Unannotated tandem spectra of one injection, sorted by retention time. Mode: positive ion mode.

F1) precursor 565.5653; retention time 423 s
MAIN PEAKS (above 15% of base peak) | 281.282	282.268	283.272	299.295	310.301	311.303	327.326
OTHER PEAKS (below 15%) | 300.300	309.315	565.566

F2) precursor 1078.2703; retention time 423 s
MAIN PEAKS (above 15% of base peak) | 299.054	355.061	357.061	371.095	1078.270
OTHER PEAKS (below 15%) | 167.035	284.998	300.051	301.047	356.062	358.059	359.019	360.020	361.023	372.097	373.090	374.088	429.084	430.083	431.080	445.111	447.110

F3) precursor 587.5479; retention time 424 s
MAIN PEAKS (above 15% of base peak) | 587.547
OTHER PEAKS (below 15%) | 123.017	184.875	310.297	519.256	520.262	529.457	558.018	585.433	585.481

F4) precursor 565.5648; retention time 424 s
MAIN PEAKS (above 15% of base peak) | 281.282	282.268	283.272	299.295	309.316	310.300	311.304	327.327
OTHER PEAKS (below 15%) | 300.300

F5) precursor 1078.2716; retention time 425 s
MAIN PEAKS (above 15% of base peak) | 299.049	355.060	356.062	357.060	371.092	1078.271
OTHER PEAKS (below 15%) | 167.037	223.050	284.997	285.995	300.055	358.058	359.018	360.022	361.016	372.100	373.090	429.084	430.085	431.083	446.117	447.114

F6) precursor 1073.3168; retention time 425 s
MAIN PEAKS (above 15% of base peak) | 299.053	355.062	356.062	357.061	359.020	371.094	372.095	429.082	430.083	445.116
OTHER PEAKS (below 15%) | 167.036	223.048	225.028	284.997	297.071	300.053	301.052	360.022	361.019	373.087	431.080	446.116

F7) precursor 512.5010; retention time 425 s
MAIN PEAKS (above 15% of base peak) | 228.219	256.250	257.255	283.252	512.501
OTHER PEAKS (below 15%) | 88.050	123.018	142.919	172.959	184.872	274.261	284.257	289.158	311.283	383.206	509.245

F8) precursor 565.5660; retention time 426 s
MAIN PEAKS (above 15% of base peak) | 281.283	282.268	283.272	299.295	309.317	310.301	311.304	327.328
OTHER PEAKS (below 15%) | 300.298	565.566

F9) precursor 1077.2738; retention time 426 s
MAIN PEAKS (above 15% of base peak) | 299.050	355.062	356.062	357.061	359.018	360.020	371.092	429.083	1077.270
OTHER PEAKS (below 15%) | 223.048	239.080	300.051	301.046	358.059	361.016	372.093	373.087	430.083	431.081	445.117	446.116	447.115

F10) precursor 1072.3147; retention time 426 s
MAIN PEAKS (above 15% of base peak) | 223.047	299.052	355.061	356.063	357.061	359.020	371.093	429.082	445.116
OTHER PEAKS (below 15%) | 167.037	225.027	239.080	284.997	297.069	300.054	360.019	361.016	372.096	373.088	430.085	431.082	446.114

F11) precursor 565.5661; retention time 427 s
MAIN PEAKS (above 15% of base peak) | 281.283	282.268	283.270	299.295	310.301	311.304	327.328
OTHER PEAKS (below 15%) | 300.300	309.316	328.329	565.565

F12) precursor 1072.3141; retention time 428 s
MAIN PEAKS (above 15% of base peak) | 299.051	355.062	356.063	357.059	359.020	371.093	372.095	429.082	430.083	445.113
OTHER PEAKS (below 15%) | 149.025	167.035	223.048	239.081	284.998	297.071	360.020	361.019	373.082	415.032	431.081	446.116

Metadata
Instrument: impact HD
Run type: pooled QC
Title: Human Skin Microbiome Isolates
Tags: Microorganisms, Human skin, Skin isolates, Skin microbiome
